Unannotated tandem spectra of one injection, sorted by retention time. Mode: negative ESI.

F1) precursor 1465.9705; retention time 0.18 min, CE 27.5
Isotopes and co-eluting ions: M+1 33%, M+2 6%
strong (>30%): 1205.954 1285.947 1305.952
medium (5-30%): 142.993 284.979 418.656 454.827

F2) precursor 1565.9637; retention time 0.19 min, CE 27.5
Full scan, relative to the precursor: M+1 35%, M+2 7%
strong (>30%): 1305.949 1405.951
medium (5-30%): 121.271 123.669 126.076 138.142 140.256 330.970 353.748 399.392 478.420 594.730 835.231 1385.930

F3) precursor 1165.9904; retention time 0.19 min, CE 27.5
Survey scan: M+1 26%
strong (>30%): 91.977
medium (5-30%): 107.070 176.113 195.061 195.994 204.928 241.891 348.352 835.627 1070.795 1081.620 1102.257

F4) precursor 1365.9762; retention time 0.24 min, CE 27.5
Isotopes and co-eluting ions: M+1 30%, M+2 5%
strong (>30%): 1205.957
medium (5-30%): 100.085 148.930 374.180 486.098 747.821 795.944 806.407

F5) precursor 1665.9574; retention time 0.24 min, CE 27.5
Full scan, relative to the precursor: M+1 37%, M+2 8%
strong (>30%): 159.892 161.078 177.616 363.362 428.358 457.175 1119.344 1265.418 1505.942

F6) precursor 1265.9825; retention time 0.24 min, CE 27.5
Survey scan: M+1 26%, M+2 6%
strong (>30%): 91.972 91.978 1085.971 1091.702 1105.961
medium (5-30%): 96.857 244.306 388.028 400.736 710.001 908.852

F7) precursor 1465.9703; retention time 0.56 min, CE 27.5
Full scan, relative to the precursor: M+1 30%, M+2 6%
strong (>30%): 1105.967 1185.924 1205.962 1285.926 1305.959
medium (5-30%): 152.102 180.991 245.918 287.894 300.879 354.125 525.859 616.439 638.663 664.710 793.513

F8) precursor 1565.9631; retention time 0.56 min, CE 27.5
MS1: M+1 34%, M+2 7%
strong (>30%): 1205.973 1305.946 1385.943 1405.945
medium (5-30%): 109.329 144.843 148.514 165.433 166.664 180.055 186.622 204.296 211.131 378.263 533.926 1009.251 1247.516 1285.947

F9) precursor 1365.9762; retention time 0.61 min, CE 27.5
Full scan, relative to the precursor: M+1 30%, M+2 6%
strong (>30%): 915.940 1185.941 1205.958
medium (5-30%): 128.986 142.994 202.973 292.329 461.959 833.117

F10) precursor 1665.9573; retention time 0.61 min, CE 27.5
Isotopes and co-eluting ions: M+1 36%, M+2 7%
strong (>30%): 126.497 153.899 162.489 171.322 258.913 290.987 294.991 377.980 404.591 1505.959

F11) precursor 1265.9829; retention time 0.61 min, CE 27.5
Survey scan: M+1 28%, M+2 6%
strong (>30%): 91.977 1105.966
medium (5-30%): 95.012 191.175 198.046 219.137 312.734 426.157 586.776 796.598 860.524 1087.024

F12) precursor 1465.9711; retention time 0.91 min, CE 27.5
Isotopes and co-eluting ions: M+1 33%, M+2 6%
strong (>30%): 1185.932 1205.961 1285.938 1305.956
medium (5-30%): 702.790 865.851 1101.036 1351.169

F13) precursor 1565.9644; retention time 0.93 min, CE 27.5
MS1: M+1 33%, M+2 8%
strong (>30%): 1103.004 1185.948 1205.974 1305.952 1385.941 1405.961 1417.804
medium (5-30%): 110.351 115.778 124.294 141.843 142.994 159.370 169.546 191.661 229.933 282.627 323.413 423.996 643.479 948.175 1195.797

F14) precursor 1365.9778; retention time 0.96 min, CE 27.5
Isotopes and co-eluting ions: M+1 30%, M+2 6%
strong (>30%): 1056.840 1105.970 1205.968 1327.217

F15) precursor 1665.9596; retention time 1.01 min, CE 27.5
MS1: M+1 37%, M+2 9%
strong (>30%): 137.486 137.565 150.928 155.764 199.290 408.183 454.499 592.206 728.906 993.506 1008.809 1305.966 1405.957 1505.967

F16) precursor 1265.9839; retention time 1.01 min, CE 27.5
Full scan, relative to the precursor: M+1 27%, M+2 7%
strong (>30%): 91.977
medium (5-30%): 88.080 105.918 106.931 148.063 268.752 396.900 616.158 1069.699 1105.969

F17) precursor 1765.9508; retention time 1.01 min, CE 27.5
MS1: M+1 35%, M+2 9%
strong (>30%): 140.148 140.317 236.702 245.918 256.256 327.723 381.231 388.923 966.414

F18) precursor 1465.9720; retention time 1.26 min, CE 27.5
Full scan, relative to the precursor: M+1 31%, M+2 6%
strong (>30%): 911.192 1185.959 1193.926 1205.945 1285.942 1305.954
medium (5-30%): 112.006 118.050 159.027 242.986 291.000 381.805 393.140 749.662 1105.966 1329.472

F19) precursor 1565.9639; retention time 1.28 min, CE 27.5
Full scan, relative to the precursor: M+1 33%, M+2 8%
strong (>30%): 1205.968 1305.941 1365.960 1385.938 1405.952
medium (5-30%): 116.797 131.378 137.659 155.322 161.811 211.549 290.989 324.548 331.776 423.914 427.759 471.844 747.748

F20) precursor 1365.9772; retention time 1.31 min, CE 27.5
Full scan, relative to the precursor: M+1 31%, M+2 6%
strong (>30%): 111.126 428.089 620.431 1185.941 1197.416 1205.957
medium (5-30%): 340.888

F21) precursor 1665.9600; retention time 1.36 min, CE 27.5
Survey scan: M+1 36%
strong (>30%): 145.666 150.214 157.853 411.955 500.200 584.827 1173.602 1405.967

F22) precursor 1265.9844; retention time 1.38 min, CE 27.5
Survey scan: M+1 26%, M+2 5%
strong (>30%): 91.972 91.979 1105.973
medium (5-30%): 159.193 181.994 238.003 515.684 559.984 737.963 833.108 1056.422 1159.284 1170.777

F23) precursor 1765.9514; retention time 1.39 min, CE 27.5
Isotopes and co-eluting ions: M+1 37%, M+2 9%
strong (>30%): 144.760 179.858 225.800 551.156 685.007 809.680

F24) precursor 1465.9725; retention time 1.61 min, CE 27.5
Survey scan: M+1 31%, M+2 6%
strong (>30%): 173.971 400.971 512.528 665.405 687.135 743.951 754.499 1285.940 1305.949
medium (5-30%): 112.142

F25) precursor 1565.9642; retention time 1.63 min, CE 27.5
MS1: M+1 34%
strong (>30%): 1305.960 1385.942 1405.937
medium (5-30%): 133.330 142.993 151.230 200.413 274.155 368.486 462.718 470.115 614.857 786.501 922.891 955.957 1185.950 1285.918

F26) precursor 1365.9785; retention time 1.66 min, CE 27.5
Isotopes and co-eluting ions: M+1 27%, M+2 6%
strong (>30%): 445.233 580.609 1185.982 1205.962
medium (5-30%): 136.908

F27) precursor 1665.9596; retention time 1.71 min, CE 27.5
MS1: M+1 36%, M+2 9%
strong (>30%): 144.623 146.208 453.325 627.977 628.963 1142.948 1196.472 1405.949 1505.973

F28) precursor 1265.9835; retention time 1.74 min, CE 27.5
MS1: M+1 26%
strong (>30%): 91.972 91.978 172.095 625.733 1105.960

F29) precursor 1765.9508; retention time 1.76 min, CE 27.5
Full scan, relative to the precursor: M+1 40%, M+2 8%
strong (>30%): 130.537 143.050 149.434 196.058 202.150 344.246 558.302 637.442 790.132

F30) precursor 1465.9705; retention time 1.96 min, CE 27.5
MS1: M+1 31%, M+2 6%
strong (>30%): 1285.932 1305.942
medium (5-30%): 128.043 146.096 415.503 460.000 548.900 634.898

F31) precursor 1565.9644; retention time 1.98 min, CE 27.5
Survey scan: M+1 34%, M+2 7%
strong (>30%): 1285.962 1305.954 1385.921 1405.952
medium (5-30%): 139.218 216.999 242.987 268.538 356.983 365.076 374.870 486.283 536.283 884.092 1205.973 1219.323 1365.933

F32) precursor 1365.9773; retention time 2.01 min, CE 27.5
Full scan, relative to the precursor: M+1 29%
strong (>30%): 113.117 180.921 295.847 394.836 523.114 1205.957 1306.526

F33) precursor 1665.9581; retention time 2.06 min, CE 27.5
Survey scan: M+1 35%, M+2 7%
strong (>30%): 120.002 124.418 137.981 146.678 146.803 175.233 198.720 224.132 286.299 412.209 497.592 569.846 626.648 725.332 1239.379 1661.006

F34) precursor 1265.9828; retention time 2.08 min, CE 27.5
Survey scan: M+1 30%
strong (>30%): 91.972 91.978
medium (5-30%): 137.128 247.130 270.255 280.080 570.732 684.137 1105.965

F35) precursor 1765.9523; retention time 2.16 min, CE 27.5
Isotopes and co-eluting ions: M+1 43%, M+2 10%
strong (>30%): 148.033 181.002 223.609 233.675 274.960 303.804 569.524 731.550 1405.973

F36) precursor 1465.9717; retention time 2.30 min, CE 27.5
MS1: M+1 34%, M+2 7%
strong (>30%): 518.087 774.070 781.545 943.321 1205.963 1305.947

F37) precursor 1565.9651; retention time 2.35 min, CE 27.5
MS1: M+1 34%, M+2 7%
strong (>30%): 603.709 935.943 1119.073 1132.095 1205.967 1305.955 1385.953 1405.944
medium (5-30%): 166.544 197.764 214.948 226.361

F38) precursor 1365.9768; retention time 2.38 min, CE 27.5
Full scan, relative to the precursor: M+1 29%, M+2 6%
strong (>30%): 190.994 204.980 297.316 345.182 431.826 1145.619 1205.947

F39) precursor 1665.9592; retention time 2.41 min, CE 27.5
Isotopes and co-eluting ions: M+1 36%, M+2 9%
strong (>30%): 133.200 168.356 195.992 213.376 238.721 250.775 276.487 446.150 452.712 542.654 631.976 705.980 1505.963

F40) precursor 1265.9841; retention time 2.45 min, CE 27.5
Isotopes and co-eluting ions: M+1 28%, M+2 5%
strong (>30%): 91.976
medium (5-30%): 198.109 214.980 285.910 725.417 1100.680 1105.984

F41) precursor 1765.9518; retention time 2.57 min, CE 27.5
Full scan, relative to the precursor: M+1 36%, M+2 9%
strong (>30%): 130.035 131.076 135.878 218.815 228.197 248.652 276.129 427.442 865.585

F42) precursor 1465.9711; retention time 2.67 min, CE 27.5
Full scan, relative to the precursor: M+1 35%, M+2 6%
strong (>30%): 246.080 266.943 740.372 971.193 1285.940 1305.945

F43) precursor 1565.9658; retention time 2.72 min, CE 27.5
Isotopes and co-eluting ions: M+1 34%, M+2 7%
strong (>30%): 858.355 1305.947 1385.942 1405.951
medium (5-30%): 114.236 123.581 129.773 132.888 138.961 142.993 184.685 185.206 190.687 238.536 241.599 387.463 391.851 401.188 428.737

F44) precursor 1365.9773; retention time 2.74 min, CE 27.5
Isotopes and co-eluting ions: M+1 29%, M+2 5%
strong (>30%): 291.113 489.218 540.638 695.627 1205.959

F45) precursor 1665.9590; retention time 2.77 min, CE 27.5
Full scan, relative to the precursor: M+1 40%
strong (>30%): 119.435 142.994 157.597 197.887 247.834 268.210 299.564 356.847 412.979 465.139 558.251 731.419 1505.944

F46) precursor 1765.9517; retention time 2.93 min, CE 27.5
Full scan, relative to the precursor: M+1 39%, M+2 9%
strong (>30%): 142.579 148.661 159.888 195.019 224.719 295.629 490.385 557.120 692.930 1439.741 1521.647

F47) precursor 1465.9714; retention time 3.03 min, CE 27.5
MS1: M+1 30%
strong (>30%): 104.864 104.879 129.142 186.209 218.129 221.877 324.084 886.733 1060.862 1285.936 1305.935

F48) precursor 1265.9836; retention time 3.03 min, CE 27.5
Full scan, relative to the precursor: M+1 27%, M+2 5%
strong (>30%): 91.975
medium (5-30%): 225.123 252.162 338.986 646.962 1102.677 1105.966

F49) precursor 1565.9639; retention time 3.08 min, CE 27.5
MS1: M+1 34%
strong (>30%): 247.356 319.743 339.335 375.580 402.248 1185.956 1205.965 1305.950 1405.941 1501.066
medium (5-30%): 132.482 317.086

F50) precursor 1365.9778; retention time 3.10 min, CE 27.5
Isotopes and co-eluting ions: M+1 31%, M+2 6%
strong (>30%): 166.942 351.665 399.464 427.136 1182.147 1185.972 1205.960
medium (5-30%): 139.868

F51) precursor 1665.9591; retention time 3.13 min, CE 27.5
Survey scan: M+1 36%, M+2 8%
strong (>30%): 172.685 189.343 208.009 227.056 232.495 256.152 300.690 401.834 739.814 1265.540 1405.956 1485.931
medium (5-30%): 127.719 147.160

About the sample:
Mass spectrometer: Thermo Q Exactive Orbitrap
Run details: run type: blank
Dataset: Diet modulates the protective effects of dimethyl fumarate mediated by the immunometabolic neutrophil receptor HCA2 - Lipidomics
